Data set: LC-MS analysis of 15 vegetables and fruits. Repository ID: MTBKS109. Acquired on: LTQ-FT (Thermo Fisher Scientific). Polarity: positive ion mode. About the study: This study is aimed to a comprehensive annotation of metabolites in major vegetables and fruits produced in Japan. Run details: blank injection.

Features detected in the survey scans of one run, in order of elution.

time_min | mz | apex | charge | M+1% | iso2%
9.09 | 526.103 | 3.7e3 | - | - | -
9.18 | 287.222 | 3.8e3 | - | - | -
9.22 | 249.206 | 4.3e3 | - | - | -
9.26 | 613.792 | 4.0e3 | - | - | -
9.26 | 581.487 | 3.5e3 | - | - | -
9.26 | 526.107 | 3.2e3 | - | - | -
9.38 | 325.210 | 3.1e3 | - | - | -
9.51 | 581.491 | 3.3e3 | - | - | -
9.63 | 249.206 | 4.4e3 | 1 | 10 | -
9.72 | 526.099 | 3.2e3 | - | - | -
9.85 | 613.773 | 3.8e3 | - | - | -
9.98 | 613.780 | 3.8e3 | - | - | -
10.11 | 249.206 | 4.0e3 | - | - | -
10.40 | 613.766 | 4.0e3 | - | - | -
10.44 | 309.202 | 3.3e3 | - | - | -
10.52 | 526.103 | 3.2e3 | - | - | -
10.52 | 613.789 | 3.2e3 | - | - | -
10.52 | 430.913 | 3.2e3 | - | - | -
10.52 | 581.485 | 3.2e3 | - | - | -
10.57 | 271.188 | 7.9e3 | 1 | 12 | -
10.57 | 498.901 | 3.7e3 | - | - | -
10.57 | 634.875 | 3.3e3 | - | - | -
10.57 | 355.281 | 3.2e3 | 1 | 19 | -
10.61 | 613.770 | 4.6e3 | - | - | -
10.61 | 649.873 | 3.8e3 | - | - | -
10.61 | 552.393 | 3.6e3 | - | - | -
10.61 | 581.464 | 3.5e3 | - | - | -
10.61 | 526.089 | 3.5e3 | - | - | -
10.65 | 690.495 | 3.2e3 | - | - | -
10.86 | 249.206 | 3.8e3 | 1 | 14 | -
10.90 | 581.474 | 4.1e3 | - | - | -
10.98 | 287.221 | 3.5e3 | - | - | -
10.98 | 613.761 | 3.3e3 | - | - | -
11.15 | 325.210 | 3.3e3 | - | - | -
11.23 | 333.300 | 3.2e3 | - | - | -
11.23 | 613.754 | 3.2e3 | - | - | -
11.36 | 391.284 | 5.4e3 | - | - | -
11.36 | 526.094 | 3.4e3 | - | - | -
11.36 | 552.398 | 3.2e3 | - | - | -
11.49 | 613.785 | 3.3e3 | - | - | -
11.57 | 581.481 | 3.3e3 | - | - | -
11.57 | 526.103 | 3.2e3 | - | - | -
11.78 | 287.222 | 3.5e3 | 1 | 22 | -
12.29 | 581.438 | 3.2e3 | - | - | -
12.33 | 613.745 | 3.4e3 | - | - | -
12.41 | 391.284 | 5.6e3 | 1 | 30 | -
12.41 | 581.447 | 3.2e3 | - | - | -
12.46 | 613.767 | 3.5e3 | - | - | -
12.92 | 287.221 | 3.3e3 | - | - | -
13.01 | 581.445 | 3.2e3 | - | - | -
13.09 | 613.754 | 3.4e3 | - | - | -
13.09 | 526.081 | 3.2e3 | - | - | -
13.18 | 436.342 | 7.9e3 | - | - | -
13.22 | 249.206 | 3.6e3 | - | - | -
13.22 | 581.463 | 3.2e3 | - | - | -
13.30 | 581.471 | 3.2e3 | - | - | -
13.39 | 552.370 | 3.1e3 | - | - | -
13.60 | 613.745 | 3.6e3 | - | - | -
13.60 | 581.444 | 3.3e3 | - | - | -
13.60 | 526.070 | 3.2e3 | - | - | -
13.60 | 325.210 | 3.2e3 | - | - | -
13.72 | 287.221 | 3.2e3 | - | - | -
13.94 | 613.763 | 3.7e3 | - | - | -
13.98 | 214.003 | 4.1e3 | - | - | -
13.98 | 581.463 | 3.6e3 | - | - | -
14.06 | 613.750 | 3.3e3 | - | - | -
14.10 | 613.738 | 3.3e3 | - | - | -
14.19 | 613.727 | 3.6e3 | - | - | -
14.19 | 581.430 | 3.5e3 | - | - | -
14.19 | 526.056 | 3.3e3 | - | - | -
14.23 | 287.221 | 3.7e3 | 1 | 15 | -
14.31 | 391.284 | 7.6e3 | - | - | -
14.36 | 249.206 | 4.4e3 | 1 | 17 | -
14.48 | 333.300 | 3.2e3 | - | - | -
14.48 | 581.463 | 3.1e3 | - | - | -
14.52 | 287.221 | 3.8e3 | - | - | -
14.57 | 613.762 | 3.6e3 | - | - | -
14.61 | 325.210 | 3.2e3 | - | - | -
14.69 | 613.750 | 3.7e3 | - | - | -
14.69 | 526.075 | 3.4e3 | - | - | -
14.69 | 649.853 | 3.1e3 | - | - | -
14.78 | 287.221 | 3.9e3 | 1 | 22 | -
14.95 | 613.777 | 3.1e3 | - | - | -
14.99 | 581.456 | 3.7e3 | - | - | -
14.99 | 613.760 | 3.6e3 | - | - | -
14.99 | 526.083 | 3.1e3 | - | - | -
15.24 | 613.770 | 3.3e3 | - | - | -
15.24 | 526.091 | 3.3e3 | - | - | -
15.24 | 581.467 | 3.2e3 | - | - | -
15.62 | 249.206 | 3.8e3 | 1 | 16 | -
15.67 | 581.476 | 3.4e3 | - | - | -
15.71 | 613.780 | 3.3e3 | - | - | -
15.79 | 287.221 | 3.2e3 | - | - | -
15.96 | 613.757 | 3.3e3 | - | - | -
16.43 | 581.447 | 3.2e3 | - | - | -
16.60 | 613.758 | 3.5e3 | - | - | -
16.60 | 581.458 | 3.4e3 | - | - | -
16.82 | 526.076 | 3.4e3 | - | - | -
16.86 | 287.221 | 3.4e3 | 1 | 19 | -
16.95 | 613.747 | 3.1e3 | - | - | -
